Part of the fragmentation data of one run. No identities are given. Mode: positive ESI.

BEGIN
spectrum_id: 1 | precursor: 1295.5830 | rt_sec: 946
#          m/z        intensidad
1          637.3052   4.3
2          659.2872   100.0
3          659.7896   3.9
4          660.2905   34.3
5          661.2930   6.9
6          977.4349   20.6
7          977.9371   20.4
8          978.4376   10.9
9          978.9410   4.2
10         979.4409   2.1
11         1293.6067  2.1
12         1295.5836  49.5
END

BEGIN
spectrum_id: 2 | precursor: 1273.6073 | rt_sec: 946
#          m/z        intensidad
1          525.1812   2.4
2          581.2428   41.5
3          582.2468   10.6
4          637.3048   100.0
5          638.3085   34.9
6          639.3107   6.7
7          1273.6002  69.2
END

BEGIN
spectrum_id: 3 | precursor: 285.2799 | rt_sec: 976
#          m/z        intensidad
1          144.0816   9.0
2          172.0770   9.3
3          173.0835   100.0
4          174.0870   12.9
5          184.0756   17.4
6          186.0905   11.5
7          198.0903   17.1
8          285.2798   16.3
END

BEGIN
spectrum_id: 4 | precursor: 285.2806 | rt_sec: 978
#          m/z        intensidad
1          144.0815   12.3
2          173.0841   100.0
3          174.0874   11.9
4          184.0763   10.9
5          186.0917   15.0
6          198.0907   15.2
7          200.1056   7.3
8          285.2771   14.8
END

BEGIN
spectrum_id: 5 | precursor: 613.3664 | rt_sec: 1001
#          m/z        intensidad
1          146.0601   9.4
2          160.0760   2.3
3          170.0605   6.5
4          174.0548   4.4
5          183.0679   2.6
6          184.0760   3.3
7          188.0708   7.1
8          216.0654   20.6
9          217.0690   3.0
10         244.1692   2.1
11         254.1522   2.4
12         300.1956   100.0
13         301.1990   17.0
14         314.1740   8.8
15         597.3675   2.7
16         613.3586   4.3
END

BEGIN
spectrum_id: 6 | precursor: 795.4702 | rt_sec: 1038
#          m/z        intensidad
1          300.1955   100.0
2          301.1992   17.8
3          795.4661   21.9
END

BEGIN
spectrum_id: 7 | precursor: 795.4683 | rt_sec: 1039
#          m/z        intensidad
1          300.1954   100.0
2          301.1990   19.0
3          795.4667   20.6
END

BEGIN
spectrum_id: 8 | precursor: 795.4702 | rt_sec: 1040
#          m/z        intensidad
1          300.1954   100.0
2          301.1990   18.6
3          795.4662   16.4
END

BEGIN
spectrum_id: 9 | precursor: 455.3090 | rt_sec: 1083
#          m/z        intensidad
1          100.0754   6.6
2          116.0526   24.0
3          156.1378   30.5
4          172.1150   75.3
5          173.1169   5.0
6          455.3066   100.0
END

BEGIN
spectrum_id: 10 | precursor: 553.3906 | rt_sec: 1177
#          m/z        intensidad
1          313.1791   19.1
2          314.1832   2.1
3          553.3870   100.0
END

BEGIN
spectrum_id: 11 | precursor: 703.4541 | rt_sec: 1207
#          m/z        intensidad
1          137.0677   1.7
2          703.4505   100.0
END

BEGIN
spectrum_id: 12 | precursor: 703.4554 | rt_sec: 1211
#          m/z        intensidad
1          137.0683   2.6
2          563.4971   2.5
3          703.4510   100.0
END

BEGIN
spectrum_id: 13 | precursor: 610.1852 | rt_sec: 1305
#          m/z        intensidad
1          73.0463    100.0
2          147.0655   47.2
3          149.0447   41.7
4          167.0548   8.1
5          221.0843   71.0
6          222.0862   12.6
7          239.0946   34.4
8          266.9990   53.2
9          267.9992   10.6
10         281.0509   53.8
11         282.0515   9.2
12         285.0096   51.3
13         286.0110   11.9
14         299.0612   35.6
15         300.0624   8.3
16         344.9767   7.5
17         355.0696   99.5
18         356.0706   28.0
19         357.0674   13.3
20         400.9850   16.4
21         418.9960   9.0
22         610.1823   79.9
END

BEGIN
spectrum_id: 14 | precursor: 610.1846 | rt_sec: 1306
#          m/z        intensidad
1          73.0462    86.3
2          147.0656   39.7
3          149.0448   37.6
4          167.0557   6.9
5          221.0844   61.8
6          222.0852   11.8
7          239.0947   30.2
8          266.9991   54.5
9          267.9999   11.1
10         268.9954   6.4
11         281.0511   48.1
12         282.0516   10.7
13         285.0097   42.3
14         286.0109   9.4
15         299.0616   32.7
16         300.0623   7.5
17         355.0694   100.0
18         356.0704   28.1
19         357.0680   13.1
20         400.9846   17.7
21         418.9944   6.8
22         610.1821   67.8
END

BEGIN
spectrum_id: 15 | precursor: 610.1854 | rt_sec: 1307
#          m/z        intensidad
1          73.0462    87.8
2          147.0653   46.2
3          149.0445   38.7
4          221.0841   64.6
5          222.0860   10.7
6          239.0950   28.2
7          266.9987   60.0
8          267.9993   12.1
9          281.0507   50.5
10         282.0513   11.5
11         285.0092   43.2
12         286.0099   9.7
13         299.0613   34.1
14         300.0629   7.7
15         326.9652   7.9
16         344.9760   6.6
17         355.0690   100.0
18         356.0703   29.4
19         357.0677   13.9
20         400.9840   19.6
21         418.9952   8.0
22         610.1812   67.6
END

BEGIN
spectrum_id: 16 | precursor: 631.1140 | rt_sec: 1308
#          m/z        intensidad
1          631.1102   100.0
END

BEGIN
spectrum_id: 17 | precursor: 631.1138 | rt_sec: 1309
#          m/z        intensidad
1          631.1110   100.0
END

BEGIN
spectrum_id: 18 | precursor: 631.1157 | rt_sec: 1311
#          m/z        intensidad
1          631.1120   100.0
END

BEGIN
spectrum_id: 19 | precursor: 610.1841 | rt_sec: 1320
#          m/z        intensidad
1          73.0463    100.0
2          147.0655   44.7
3          149.0450   39.0
4          167.0554   7.5
5          221.0843   60.3
6          222.0854   10.9
7          239.0946   34.4
8          266.9991   52.3
9          268.0002   10.9
10         268.9841   7.5
11         281.0512   41.3
12         282.0523   10.0
13         285.0095   48.3
14         286.0099   9.0
15         299.0620   33.5
16         300.0627   7.9
17         355.0694   95.0
18         356.0710   27.9
19         357.0677   12.1
20         400.9841   14.0
21         418.9960   7.1
22         610.1830   66.3
END

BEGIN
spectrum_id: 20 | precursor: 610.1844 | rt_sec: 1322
#          m/z        intensidad
1          73.0464    94.9
2          147.0658   40.9
3          149.0450   44.8
4          167.0555   8.5
5          221.0846   69.4
6          222.0857   10.0
7          239.0945   34.4
8          266.9991   52.8
9          267.9993   12.1
10         268.9967   7.9
11         281.0511   41.3
12         282.0515   10.1
13         285.0099   53.4
14         286.0100   9.1
15         299.0621   43.9
16         300.0621   9.2
17         355.0699   100.0
18         356.0698   27.9
19         357.0674   12.7
20         400.9837   16.6
21         418.9948   10.6
22         610.1821   78.4
END

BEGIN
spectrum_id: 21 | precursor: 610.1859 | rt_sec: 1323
#          m/z        intensidad
1          73.0462    95.0
2          147.0654   51.5
3          149.0452   38.2
4          167.0552   12.0
5          221.0844   63.2
6          222.0846   12.5
7          225.0419   8.0
8          239.0949   35.3
9          266.9993   54.8
10         267.9987   10.0
11         281.0511   44.5
12         282.0508   8.8
13         285.0096   51.3
14         286.0096   12.4
15         299.0616   37.2
16         300.0622   9.3
17         355.0695   100.0
18         356.0694   29.4
19         357.0667   10.2
20         400.9836   16.7
21         418.9954   8.1
22         610.1815   74.0
END

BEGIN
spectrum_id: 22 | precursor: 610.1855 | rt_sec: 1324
#          m/z        intensidad
1          73.0462    100.0
2          147.0654   46.4
3          149.0448   45.6
4          167.0557   9.9
5          221.0844   64.0
6          222.0842   9.0
7          239.0956   37.7
8          266.9995   54.0
9          268.0005   11.0
10         281.0514   45.0
11         282.0524   10.1
12         285.0098   54.7
13         286.0119   10.0
14         299.0614   41.9
15         300.0611   10.0
16         344.9783   8.4
17         355.0694   97.8
18         356.0703   30.4
19         357.0686   13.4
20         400.9839   17.0
21         418.9943   9.5
22         610.1827   74.0
END

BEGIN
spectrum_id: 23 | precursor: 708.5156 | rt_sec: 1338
#          m/z        intensidad
1          439.2040   24.2
2          440.2104   6.4
3          495.2653   93.3
4          496.2698   37.9
5          497.2689   5.8
6          551.3266   52.7
7          552.3322   16.8
8          553.3362   4.7
9          607.3889   15.9
10         608.3952   6.4
11         663.4514   69.4
12         664.4542   27.2
13         665.4601   6.2
14         706.1431   4.5
15         706.4800   5.8
16         706.8114   4.1
17         708.5088   100.0
END

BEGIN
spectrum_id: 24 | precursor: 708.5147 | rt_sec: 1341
#          m/z        intensidad
1          439.2024   27.2
2          440.2060   7.7
3          495.2654   98.7
4          496.2683   29.8
5          551.3272   54.2
6          552.3303   17.9
7          607.3908   14.5
8          663.4509   69.8
9          664.4518   25.4
10         706.1428   5.3
11         708.5076   100.0
END

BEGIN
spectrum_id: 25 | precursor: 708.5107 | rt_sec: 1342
#          m/z        intensidad
1          383.1396   4.1
2          439.2025   23.4
3          495.2652   99.2
4          496.2683   30.7
5          551.3271   46.2
6          552.3297   16.9
7          607.3898   11.9
8          608.3945   6.1
9          663.4509   69.3
10         664.4547   26.1
11         665.4639   6.1
12         708.5093   100.0
END

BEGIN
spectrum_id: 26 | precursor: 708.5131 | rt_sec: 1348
#          m/z        intensidad
1          439.2028   24.4
2          440.2041   4.4
3          495.2651   87.9
4          496.2684   25.9
5          497.2712   5.2
6          551.3277   45.0
7          552.3303   14.1
8          607.3893   17.0
9          608.3957   5.0
10         663.4498   70.4
11         664.4545   28.5
12         665.4572   5.3
13         708.5084   100.0
END

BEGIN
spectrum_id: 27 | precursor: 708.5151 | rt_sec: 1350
#          m/z        intensidad
1          439.2048   21.2
2          440.2070   7.1
3          495.2651   90.4
4          496.2697   26.6
5          551.3279   45.9
6          552.3312   15.4
7          607.3891   13.3
8          608.3914   5.5
9          663.4526   66.4
10         664.4557   29.3
11         665.4583   5.1
12         708.5093   100.0
END

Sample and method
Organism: Burkholderia thailandensis
Instrument: impact II
Run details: material: bacterial culture extract
